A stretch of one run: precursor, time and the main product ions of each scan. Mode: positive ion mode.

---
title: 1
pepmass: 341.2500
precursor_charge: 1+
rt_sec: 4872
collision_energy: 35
ions:
  - [247.2955, 3]
  - [307.2850, 7]
  - [325.2999, 100]

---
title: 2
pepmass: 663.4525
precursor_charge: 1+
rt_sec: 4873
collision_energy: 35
ions:
  - [495.3647, 2]
  - [496.4207, 4]
  - [551.3118, 35]
  - [552.4343, 52]
  - [607.3275, 73]
  - [608.4058, 100]
  - [646.5156, 3]

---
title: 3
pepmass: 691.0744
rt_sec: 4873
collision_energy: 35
ions:
  - [347.2440, 19]
  - [524.9880, 32]
  - [547.2977, 27]
  - [588.1830, 40]
  - [628.6941, 41]
  - [630.7441, 28]
  - [653.6726, 30]
  - [654.6558, 27]
  - [672.3751, 92]
  - [673.2527, 100]

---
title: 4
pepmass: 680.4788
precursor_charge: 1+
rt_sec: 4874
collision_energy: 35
ions:
  - [535.5468, 23]
  - [613.1669, 29]
  - [635.7906, 27]
  - [644.4344, 25]
  - [645.2541, 24]
  - [650.9867, 31]
  - [661.6982, 100]
  - [662.4852, 95]
  - [663.2501, 25]
  - [670.8314, 49]

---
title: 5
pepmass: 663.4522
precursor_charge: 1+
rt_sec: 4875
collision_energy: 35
ions:
  - [495.4250, 5]
  - [496.4332, 4]
  - [550.7255, 4]
  - [551.3583, 37]
  - [552.3519, 53]
  - [607.3711, 100]
  - [608.3793, 85]

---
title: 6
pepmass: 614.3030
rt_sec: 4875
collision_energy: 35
ions:
  - [513.2888, 17]
  - [549.9172, 15]
  - [555.5955, 15]
  - [567.6932, 17]
  - [568.5270, 33]
  - [571.1188, 13]
  - [595.4232, 43]
  - [596.3825, 100]
  - [597.2814, 20]
  - [599.1075, 16]

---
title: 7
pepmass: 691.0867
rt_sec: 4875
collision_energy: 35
ions:
  - [331.2452, 22]
  - [447.2098, 15]
  - [472.5105, 21]
  - [506.3202, 11]
  - [560.2787, 15]
  - [584.6035, 13]
  - [632.9664, 14]
  - [672.7303, 100]
  - [673.7449, 35]
  - [676.1772, 15]

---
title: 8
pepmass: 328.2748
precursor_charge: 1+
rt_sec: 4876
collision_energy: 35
ions:
  - [129.0269, 6]
  - [143.0281, 4]
  - [227.0307, 4]
  - [228.1939, 5]
  - [249.1230, 4]
  - [250.1033, 5]
  - [282.2932, 4]
  - [286.8620, 4]
  - [309.3624, 25]
  - [310.2511, 100]

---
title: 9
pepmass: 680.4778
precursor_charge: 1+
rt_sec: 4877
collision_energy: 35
ions:
  - [377.4237, 23]
  - [539.3557, 26]
  - [565.9011, 39]
  - [594.3863, 23]
  - [649.1004, 40]
  - [651.4813, 24]
  - [657.9775, 23]
  - [662.6661, 100]
  - [663.6075, 36]
  - [665.5759, 22]

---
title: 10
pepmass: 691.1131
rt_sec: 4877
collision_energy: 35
ions:
  - [431.4140, 39]
  - [501.2004, 55]
  - [555.2535, 27]
  - [608.6478, 38]
  - [646.0507, 26]
  - [657.3522, 47]
  - [661.4406, 58]
  - [672.3045, 77]
  - [673.2913, 100]
  - [674.5760, 47]

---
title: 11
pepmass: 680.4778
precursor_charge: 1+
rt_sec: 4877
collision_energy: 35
ions:
  - [509.0269, 27]
  - [577.6998, 34]
  - [583.3852, 30]
  - [635.0343, 73]
  - [645.3146, 28]
  - [648.7871, 44]
  - [660.4940, 33]
  - [662.9724, 97]
  - [663.8123, 100]
  - [664.6121, 30]

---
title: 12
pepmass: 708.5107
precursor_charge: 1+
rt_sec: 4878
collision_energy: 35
ions:
  - [607.4175, 13]
  - [663.4048, 100]
  - [676.7148, 2]
  - [679.8809, 2]
  - [689.8982, 6]
  - [690.7114, 7]
  - [699.0475, 2]

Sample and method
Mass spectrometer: LTQ-FT (Thermo Fisher Scientific)
This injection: a blank or control run
Title: LC-MS analysis of parsley
Repository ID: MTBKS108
